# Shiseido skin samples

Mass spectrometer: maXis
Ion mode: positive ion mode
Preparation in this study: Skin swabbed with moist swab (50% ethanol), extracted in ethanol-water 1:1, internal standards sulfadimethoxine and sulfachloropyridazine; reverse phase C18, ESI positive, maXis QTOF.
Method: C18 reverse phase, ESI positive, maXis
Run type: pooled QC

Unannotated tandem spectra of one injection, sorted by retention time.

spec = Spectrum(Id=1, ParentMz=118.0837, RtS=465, mz=np.array([118.084]), int=np.array([100]))

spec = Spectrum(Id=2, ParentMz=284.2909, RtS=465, mz=np.array([99.121, 216.923, 243.890, 260.996, 265.256, 279.908]), int=np.array([100, 47, 98, 40, 42, 92]))

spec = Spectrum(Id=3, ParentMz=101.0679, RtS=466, mz=np.array([101.069]), int=np.array([100]))

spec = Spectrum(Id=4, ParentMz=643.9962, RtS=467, mz=np.array([105.861, 171.018, 173.013, 184.881, 203.067, 443.692, 493.748, 555.017, 558.651, 571.807, 614.184, 629.714, 639.051, 640.545, 641.533, 642.470]), int=np.array([21, 56, 100, 53, 91, 79, 32, 51, 88, 24, 41, 75, 51, 26, 74, 58]))

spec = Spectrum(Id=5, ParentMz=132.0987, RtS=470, mz=np.array([86.097, 111.017, 115.964]), int=np.array([31, 31, 100]))

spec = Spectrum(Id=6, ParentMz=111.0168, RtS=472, mz=np.array([88.003, 97.026, 101.010, 109.020]), int=np.array([53, 100, 67, 63]))

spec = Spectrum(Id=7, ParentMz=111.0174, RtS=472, mz=np.array([74.924, 79.001, 97.007, 109.019]), int=np.array([40, 60, 100, 91]))

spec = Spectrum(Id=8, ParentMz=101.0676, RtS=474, mz=np.array([101.071]), int=np.array([100]))

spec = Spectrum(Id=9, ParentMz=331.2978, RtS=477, mz=np.array([149.054, 162.907, 166.944, 222.029, 261.913, 276.879, 284.804, 308.903, 313.292, 314.296, 329.184]), int=np.array([27, 35, 7, 23, 14, 35, 35, 47, 100, 35, 28]))

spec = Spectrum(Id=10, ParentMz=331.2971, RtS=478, mz=np.array([236.877, 244.010, 313.298, 314.295, 329.229, 331.302]), int=np.array([11, 12, 55, 39, 16, 100]))

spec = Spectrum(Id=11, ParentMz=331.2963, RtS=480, mz=np.array([95.011, 107.070, 117.070, 131.091, 163.916, 178.094, 192.918, 230.200, 284.815, 285.064, 313.290, 329.187, 329.224]), int=np.array([15, 48, 16, 42, 38, 44, 36, 41, 30, 29, 100, 35, 32]))

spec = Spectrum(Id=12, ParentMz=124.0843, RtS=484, mz=np.array([84.053, 124.086]), int=np.array([3, 100]))

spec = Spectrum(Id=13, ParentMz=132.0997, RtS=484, mz=np.array([86.095, 98.962, 111.020, 112.965, 117.984, 121.025, 132.100]), int=np.array([100, 58, 62, 27, 52, 95, 51]))

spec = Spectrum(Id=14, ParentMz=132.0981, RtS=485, mz=np.array([86.093, 86.107, 87.098, 100.011, 112.017]), int=np.array([59, 96, 57, 33, 100]))

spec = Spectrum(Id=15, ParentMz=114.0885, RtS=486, mz=np.array([114.065, 114.090]), int=np.array([27, 100]))

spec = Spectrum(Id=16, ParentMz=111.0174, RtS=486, mz=np.array([89.000, 99.014, 100.107]), int=np.array([84, 100, 26]))

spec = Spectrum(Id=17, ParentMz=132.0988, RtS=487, mz=np.array([86.095, 111.018, 115.962, 117.958]), int=np.array([100, 97, 38, 54]))

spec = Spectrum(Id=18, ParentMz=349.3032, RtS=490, mz=np.array([131.088, 132.986, 179.086, 208.105, 208.980, 293.814, 331.186, 331.301, 332.282, 332.311, 347.019]), int=np.array([6, 19, 15, 14, 22, 4, 4, 100, 11, 15, 5]))

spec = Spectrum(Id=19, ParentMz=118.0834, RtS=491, mz=np.array([88.994, 118.086]), int=np.array([2, 100]))

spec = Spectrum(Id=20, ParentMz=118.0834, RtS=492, mz=np.array([100.077, 114.952, 118.085]), int=np.array([14, 12, 100]))

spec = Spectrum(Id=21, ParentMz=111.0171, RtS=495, mz=np.array([97.013, 106.013, 108.891, 109.018]), int=np.array([100, 85, 12, 73]))

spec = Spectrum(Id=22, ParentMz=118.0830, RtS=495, mz=np.array([118.036, 118.085]), int=np.array([18, 100]))

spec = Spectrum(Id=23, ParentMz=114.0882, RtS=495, mz=np.array([87.053, 96.080, 114.091]), int=np.array([13, 27, 100]))

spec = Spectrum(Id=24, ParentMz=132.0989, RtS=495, mz=np.array([86.098, 102.063, 115.963, 116.972, 120.024, 132.101]), int=np.array([26, 8, 69, 39, 39, 100]))

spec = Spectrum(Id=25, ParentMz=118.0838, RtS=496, mz=np.array([118.065, 118.086, 118.155]), int=np.array([13, 100, 12]))

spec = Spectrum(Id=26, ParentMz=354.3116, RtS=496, mz=np.array([80.959, 117.959, 131.084, 135.001, 175.116, 182.118, 278.895, 288.867, 311.876, 313.294, 315.299, 331.302, 337.224, 349.319, 352.182, 352.292]), int=np.array([31, 21, 13, 22, 21, 7, 18, 15, 18, 32, 18, 100, 6, 13, 30, 19]))

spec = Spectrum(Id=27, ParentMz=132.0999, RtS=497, mz=np.array([86.091, 115.955, 116.971, 132.099]), int=np.array([31, 42, 32, 100]))

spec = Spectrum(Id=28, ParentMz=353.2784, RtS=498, mz=np.array([95.015, 97.100, 147.080, 215.960, 249.146, 259.105, 284.817, 310.248, 312.880, 314.292, 331.294, 332.312, 335.234]), int=np.array([23, 27, 16, 14, 12, 23, 15, 14, 16, 20, 100, 12, 12]))

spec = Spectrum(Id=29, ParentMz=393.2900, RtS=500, mz=np.array([149.014, 226.950, 346.770, 391.215, 391.273]), int=np.array([100, 69, 42, 66, 56]))

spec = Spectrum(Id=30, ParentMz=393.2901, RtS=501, mz=np.array([149.025, 208.822, 279.152, 283.229, 322.744, 360.114, 391.257, 393.295]), int=np.array([20, 12, 9, 13, 3, 10, 14, 100]))

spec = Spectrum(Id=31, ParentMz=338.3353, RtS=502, mz=np.array([95.083, 111.078, 123.115, 206.993, 227.214, 233.884, 234.732, 237.214, 268.257, 272.045, 302.796, 321.312]), int=np.array([71, 100, 27, 45, 81, 16, 49, 58, 37, 55, 55, 53]))

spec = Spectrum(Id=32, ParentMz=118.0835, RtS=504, mz=np.array([106.526, 118.086]), int=np.array([12, 100]))

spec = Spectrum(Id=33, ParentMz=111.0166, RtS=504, mz=np.array([92.945, 100.008]), int=np.array([73, 100]))

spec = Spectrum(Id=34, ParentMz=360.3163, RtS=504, mz=np.array([80.951, 101.032, 193.053, 205.140, 313.169, 350.827, 353.791]), int=np.array([89, 16, 73, 16, 38, 100, 16]))

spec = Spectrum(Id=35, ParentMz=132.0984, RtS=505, mz=np.array([86.092, 112.011, 116.970, 132.100]), int=np.array([20, 11, 26, 100]))

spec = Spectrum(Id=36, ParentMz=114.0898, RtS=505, mz=np.array([113.110, 114.060, 114.089]), int=np.array([25, 33, 100]))

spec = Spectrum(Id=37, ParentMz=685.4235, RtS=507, mz=np.array([83.059, 241.099, 251.043, 303.837, 342.775, 344.755, 352.209, 393.842, 429.806, 440.203, 484.736, 497.804, 501.574, 546.630, 627.613, 665.452, 669.899, 670.175]), int=np.array([100, 95, 58, 53, 96, 70, 76, 82, 80, 54, 79, 70, 48, 63, 58, 71, 63, 70]))

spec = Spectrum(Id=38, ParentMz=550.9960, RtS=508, mz=np.array([80.946, 117.959, 132.983, 172.034, 187.028, 242.843, 291.942, 360.862, 384.018, 385.261, 385.746, 403.760, 467.812, 527.980, 528.978, 529.008, 536.994, 537.432]), int=np.array([100, 82, 63, 76, 82, 64, 55, 60, 66, 64, 69, 58, 57, 68, 78, 58, 75, 55]))

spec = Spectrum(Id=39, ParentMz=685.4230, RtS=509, mz=np.array([166.922, 209.910, 259.049, 260.856, 298.893, 299.144, 323.073, 400.994, 480.877, 484.790, 500.707, 536.318, 558.653, 559.662, 636.729, 647.505, 665.479, 679.948]), int=np.array([72, 92, 68, 75, 63, 23, 23, 70, 75, 20, 90, 35, 94, 43, 42, 77, 100, 56]))

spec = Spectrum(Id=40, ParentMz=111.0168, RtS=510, mz=np.array([94.943, 100.006, 101.097]), int=np.array([86, 100, 30]))

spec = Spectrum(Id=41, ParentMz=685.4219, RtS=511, mz=np.array([175.131, 208.908, 284.814, 297.917, 321.243, 372.098, 469.358, 516.326, 520.729, 552.337, 564.629, 573.497, 608.620, 613.618, 641.999, 653.541, 655.584, 681.575]), int=np.array([95, 100, 47, 64, 36, 80, 50, 44, 65, 53, 86, 33, 81, 33, 59, 54, 47, 71]))

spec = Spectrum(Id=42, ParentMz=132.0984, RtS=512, mz=np.array([86.095, 87.098, 111.020, 112.018, 117.959, 118.962, 132.100]), int=np.array([54, 26, 77, 28, 35, 23, 100]))

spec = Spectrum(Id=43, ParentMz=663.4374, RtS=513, mz=np.array([135.005, 321.932, 327.079, 383.143, 384.977, 439.207, 440.215, 480.161, 495.276, 496.270, 551.326, 606.636, 607.398, 608.403, 621.100, 643.582, 643.709, 644.572]), int=np.array([25, 33, 80, 45, 26, 82, 29, 21, 100, 59, 44, 21, 26, 29, 22, 25, 25, 20]))

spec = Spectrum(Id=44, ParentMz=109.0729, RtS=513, mz=np.array([98.514, 101.009, 109.075]), int=np.array([31, 34, 100]))

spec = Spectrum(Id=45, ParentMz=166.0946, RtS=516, mz=np.array([106.039, 124.042, 124.082, 125.082, 166.094]), int=np.array([18, 11, 21, 33, 100]))

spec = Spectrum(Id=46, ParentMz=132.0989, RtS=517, mz=np.array([86.096, 86.120, 100.911, 101.045, 115.964, 116.970, 118.989, 126.963, 132.099]), int=np.array([92, 47, 20, 7, 38, 15, 22, 32, 100]))

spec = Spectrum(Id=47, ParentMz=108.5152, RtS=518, mz=np.array([106.649, 108.516]), int=np.array([15, 100]))

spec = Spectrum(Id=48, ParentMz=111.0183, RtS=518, mz=np.array([107.014]), int=np.array([100]))

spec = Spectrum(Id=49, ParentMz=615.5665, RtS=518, mz=np.array([233.077, 251.096, 273.212, 284.812, 318.962, 321.159, 328.921, 400.737, 446.977, 447.497, 584.659, 588.976, 601.477, 613.484]), int=np.array([44, 100, 52, 55, 67, 30, 60, 57, 40, 13, 11, 32, 51, 47]))

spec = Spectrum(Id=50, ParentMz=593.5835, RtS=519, mz=np.array([190.896, 267.037, 309.325, 310.311, 311.310, 313.327, 327.335, 328.345, 366.146, 370.028, 402.751, 469.792, 500.782, 511.060, 530.691, 575.585, 590.401, 591.372]), int=np.array([7, 5, 18, 100, 23, 6, 25, 9, 8, 4, 5, 5, 7, 3, 7, 6, 5, 8]))

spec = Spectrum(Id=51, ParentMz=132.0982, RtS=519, mz=np.array([86.095, 92.098, 111.023, 114.063, 115.965, 116.968, 117.955, 132.102]), int=np.array([29, 3, 33, 8, 9, 8, 10, 100]))

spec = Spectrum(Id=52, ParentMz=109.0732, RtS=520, mz=np.array([109.076, 109.099]), int=np.array([100, 16]))

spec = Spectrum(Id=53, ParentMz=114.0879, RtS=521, mz=np.array([113.069, 114.091]), int=np.array([19, 100]))

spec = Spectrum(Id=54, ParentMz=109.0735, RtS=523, mz=np.array([100.509, 109.075]), int=np.array([22, 100]))

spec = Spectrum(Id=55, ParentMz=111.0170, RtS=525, mz=np.array([88.000, 100.010]), int=np.array([85, 100]))

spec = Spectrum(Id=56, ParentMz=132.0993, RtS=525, mz=np.array([86.096, 98.959, 112.015, 115.963, 116.114]), int=np.array([61, 43, 44, 100, 6]))

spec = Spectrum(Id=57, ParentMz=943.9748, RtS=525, mz=np.array([447.821, 452.716, 493.981, 521.378, 530.359, 603.440, 618.073, 643.776, 676.368, 742.902, 756.015, 766.530, 806.430, 839.025, 890.681, 896.853, 909.497, 928.106]), int=np.array([94, 47, 47, 44, 57, 66, 86, 100, 64, 55, 20, 39, 81, 25, 43, 46, 40, 57]))

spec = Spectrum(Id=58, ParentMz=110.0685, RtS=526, mz=np.array([92.948, 110.072]), int=np.array([22, 100]))

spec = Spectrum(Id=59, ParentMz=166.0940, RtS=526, mz=np.array([95.057, 124.086, 138.107, 142.071, 148.091, 149.084]), int=np.array([100, 65, 29, 98, 73, 34]))

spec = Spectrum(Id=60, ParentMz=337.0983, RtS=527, mz=np.array([151.074, 168.095, 248.197, 282.840, 303.251, 319.290, 321.310, 335.101]), int=np.array([100, 64, 79, 41, 63, 37, 50, 38]))

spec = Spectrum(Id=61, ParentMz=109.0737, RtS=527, mz=np.array([99.511, 109.074]), int=np.array([61, 100]))

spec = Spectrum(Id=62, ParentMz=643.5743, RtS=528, mz=np.array([139.025, 158.964, 267.132, 300.785, 305.244, 306.813, 391.321, 407.292, 408.292, 477.820, 487.996, 495.299, 520.763, 589.519, 626.929, 640.945, 641.304, 641.488]), int=np.array([23, 35, 43, 24, 29, 17, 39, 33, 34, 22, 25, 30, 26, 19, 20, 30, 28, 100]))

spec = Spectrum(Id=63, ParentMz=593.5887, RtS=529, mz=np.array([111.016, 187.057, 240.881, 281.070, 282.279, 285.119, 304.949, 309.327, 310.310, 311.309, 312.321, 327.336, 328.346, 355.358, 387.281, 424.289, 585.571, 593.595]), int=np.array([3, 5, 3, 3, 3, 4, 4, 18, 100, 13, 4, 16, 7, 3, 3, 3, 3, 66]))

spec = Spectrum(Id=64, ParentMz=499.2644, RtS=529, mz=np.array([199.088, 238.979, 249.211, 270.929, 290.845, 302.834, 309.996, 310.956, 377.367, 454.712, 457.281, 464.674, 497.181, 497.552, 499.271]), int=np.array([13, 9, 13, 12, 16, 14, 13, 8, 17, 9, 18, 10, 10, 6, 100]))

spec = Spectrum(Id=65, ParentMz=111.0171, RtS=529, mz=np.array([106.254]), int=np.array([100]))

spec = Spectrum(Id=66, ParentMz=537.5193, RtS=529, mz=np.array([242.921, 248.988, 267.842, 281.301, 282.281, 283.262, 283.284, 284.281, 299.309, 303.069, 340.913, 349.069, 366.222, 447.752, 492.778, 498.969, 499.276, 535.375]), int=np.array([7, 6, 5, 13, 100, 7, 8, 6, 12, 9, 7, 7, 6, 5, 4, 4, 10, 6]))

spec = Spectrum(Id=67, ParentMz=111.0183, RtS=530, mz=np.array([99.512, 108.516]), int=np.array([100, 73]))

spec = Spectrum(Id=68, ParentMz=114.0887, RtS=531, mz=np.array([113.040, 113.058, 114.090]), int=np.array([15, 14, 100]))

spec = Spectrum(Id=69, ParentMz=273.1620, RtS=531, mz=np.array([237.148, 255.909, 271.080, 273.164]), int=np.array([17, 15, 6, 100]))

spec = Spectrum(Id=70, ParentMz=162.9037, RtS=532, mz=np.array([117.944, 132.967, 136.072, 162.903]), int=np.array([13, 79, 100, 58]))

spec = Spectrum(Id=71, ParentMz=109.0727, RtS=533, mz=np.array([75.200, 109.075]), int=np.array([4, 100]))

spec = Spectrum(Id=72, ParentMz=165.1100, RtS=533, mz=np.array([106.065, 120.082, 124.088, 125.079, 146.936, 148.043, 148.083, 165.112]), int=np.array([31, 26, 34, 30, 28, 22, 17, 100]))

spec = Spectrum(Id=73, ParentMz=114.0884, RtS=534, mz=np.array([113.075, 113.107, 114.091]), int=np.array([12, 16, 100]))

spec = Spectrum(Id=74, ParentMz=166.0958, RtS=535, mz=np.array([124.978, 125.088, 132.835]), int=np.array([21, 100, 13]))
